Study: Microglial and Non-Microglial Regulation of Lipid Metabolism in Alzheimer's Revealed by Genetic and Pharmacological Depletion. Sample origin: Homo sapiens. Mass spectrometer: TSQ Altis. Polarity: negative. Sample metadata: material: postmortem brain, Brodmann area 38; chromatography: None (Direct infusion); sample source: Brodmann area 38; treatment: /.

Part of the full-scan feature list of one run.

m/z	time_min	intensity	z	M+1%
686.5	0.69	5.1e5	-	-
885.6	0.69	3.4e5	-	-
747.5	0.69	8.3e4	-	-
701.5	0.69	7.7e4	-	-
738.8	0.69	6.8e4	-	-
742.5	0.69	6.3e4	-	-
771.0	0.69	5.4e4	-	-
718.4	0.69	4.3e4	-	-
646.2	0.69	3.7e4	-	-
721.8	0.69	3.3e4	-	-
877.4	0.69	2.9e4	1	87
996.7	0.69	2.9e4	-	-
909.7	0.69	2.7e4	-	-
612.2	0.69	2.3e4	-	-
994.6	0.69	2.2e4	-	-
670.9	0.69	2.0e4	-	-
750.5	0.71	2.5e5	1	51
830.4	0.71	4.4e4	-	-
904.1	0.71	4.0e4	-	-
604.3	0.71	3.9e4	-	-
621.8	0.71	3.0e4	-	-
972.2	0.71	2.7e4	-	-
666.0	0.71	2.6e4	-	-
616.1	0.71	2.3e4	-	-
654.7	0.71	2.1e4	-	-
971.4	0.71	1.4e4	-	-
727.5	0.72	1.0e5	-	-
658.4	0.72	6.4e4	-	-
724.0	0.72	5.0e4	-	-
662.4	0.72	5.0e4	1	52
667.2	0.72	4.9e4	-	-
661.3	0.72	4.4e4	-	-
736.4	0.72	4.0e4	-	-
949.5	0.72	3.9e4	-	-
925.5	0.72	3.8e4	-	-
675.3	0.72	3.0e4	-	-
818.9	0.72	2.2e4	-	-
954.6	0.72	2.1e4	-	-
981.0	0.72	2.0e4	-	-
964.2	0.72	1.5e4	-	-
714.7	0.74	6.6e4	-	-
811.6	0.74	6.5e4	-	-
680.5	0.74	6.1e4	-	-
731.5	0.74	5.2e4	-	-
674.2	0.74	3.7e4	-	-
609.7	0.74	3.1e4	-	-
610.7	0.74	3.1e4	-	-
613.8	0.74	2.9e4	-	-
719.4	0.74	2.7e4	-	-
669.4	0.74	2.7e4	-	-
933.4	0.74	2.7e4	-	-
653.4	0.74	2.5e4	-	-
853.2	0.74	1.9e4	-	-
670.4	0.75	4.5e4	-	-
608.1	0.75	4.0e4	-	-
659.9	0.75	3.5e4	-	-
633.2	0.75	3.4e4	-	-
647.4	0.75	3.1e4	-	-
967.6	0.75	2.2e4	-	-
924.2	0.75	1.5e4	-	-
774.6	0.76	3.3e5	-	-
737.9	0.76	5.4e4	-	-
735.3	0.76	3.9e4	-	-
602.9	0.76	3.8e4	-	-
634.0	0.76	3.8e4	-	-
805.7	0.76	3.3e4	-	-
690.5	0.76	3.0e4	-	-
673.0	0.76	2.8e4	-	-
998.9	0.76	2.5e4	-	-
648.0	0.76	2.3e4	-	-
930.0	0.76	2.2e4	-	-
969.6	0.76	2.0e4	-	-
951.7	0.76	1.7e4	-	-
997.0	0.76	1.5e4	-	-
979.9	0.76	1.4e4	-	-
808.2	0.78	4.6e4	-	-
946.9	0.78	4.2e4	-	-
964.6	0.78	4.1e4	1	60
668.2	0.78	4.0e4	-	-
715.3	0.78	3.7e4	-	-
756.0	0.78	3.4e4	-	-
987.2	0.78	2.7e4	-	-
990.0	0.78	2.0e4	-	-
912.1	0.78	1.6e4	-	-
761.6	0.79	5.5e4	-	-
856.8	0.79	4.2e4	-	-
626.8	0.79	3.4e4	-	-
855.1	0.80	3.7e4	-	-
734.5	0.80	3.7e4	-	-
739.8	0.80	3.5e4	-	-
610.2	0.80	3.0e4	-	-
641.2	0.80	2.8e4	-	-
922.2	0.80	2.7e4	-	-
998.6	0.80	2.0e4	-	-
748.2	0.82	7.8e4	-	-
638.0	0.82	3.7e4	-	-
675.5	0.82	3.5e4	-	-
814.1	0.82	3.4e4	-	-
677.3	0.82	3.1e4	-	-
733.6	0.82	2.8e4	-	-
